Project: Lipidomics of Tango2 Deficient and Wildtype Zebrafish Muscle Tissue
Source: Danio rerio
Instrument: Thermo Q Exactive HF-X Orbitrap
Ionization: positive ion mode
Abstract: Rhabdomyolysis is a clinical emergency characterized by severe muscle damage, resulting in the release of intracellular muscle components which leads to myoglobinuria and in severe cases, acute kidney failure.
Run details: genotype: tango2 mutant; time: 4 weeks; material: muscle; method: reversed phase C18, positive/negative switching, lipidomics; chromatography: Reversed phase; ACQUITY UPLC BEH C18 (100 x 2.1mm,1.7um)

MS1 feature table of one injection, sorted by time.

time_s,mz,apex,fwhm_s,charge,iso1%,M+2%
813,843.7181,5.5e7,12,-,-,-
813,541.4256,3.0e7,8,1,40,-
813,617.4570,1.2e7,7,1,50,-
813,864.7644,1.1e7,5,1,44,-
813,617.5144,9.4e6,35,-,-,-
813,952.7784,8.5e6,7,-,-,-
813,779.6178,7.5e6,16,-,-,-
813,940.7937,3.9e6,16,-,-,-
815,925.7274,3.2e7,9,-,-,-
815,947.7115,1.6e7,8,1,70,-
815,1130.8545,9.0e6,7,-,-,-
815,591.4985,6.9e6,22,-,-,-
815,1472.9682,4.4e6,20,-,-,-
816,859.6783,5.6e7,5,1,58,-
816,647.5036,3.7e7,9,1,44,-
816,811.6832,2.2e7,13,-,-,-
816,1447.9640,2.2e7,16,1,66,-
816,533.4570,1.9e7,16,1,33,-
816,887.7104,1.6e7,20,-,-,-
816,833.6619,1.1e7,13,1,56,-
816,819.6871,1.0e7,8,-,-,-
816,975.7408,9.0e6,5,-,-,-
816,910.7475,8.2e6,5,-,-,-
816,1464.9930,8.1e6,19,1,81,-
816,909.6962,7.1e6,13,-,-,-
816,695.5042,4.0e6,7,-,-,-
817,913.6687,5.3e7,15,-,-,-
817,1497.9785,9.1e6,20,-,-,-
817,910.6999,7.3e6,11,1,46,-
817,1756.4281,5.7e6,7,1,132,-
817,977.8371,4.7e6,9,-,-,-
817,1470.9503,4.4e6,24,-,-,-
817,1548.3866,4.3e6,9,1,94,-
819,948.7645,2.3e7,20,1,70,-
819,970.7777,2.2e7,7,1,26,-
819,934.7834,1.4e7,15,1,73,-
819,335.2581,1.3e7,58,-,-,-
819,1742.4303,7.1e6,13,1,97,-
819,793.6346,6.8e6,22,-,-,-
819,806.6396,3.0e6,13,-,-,-
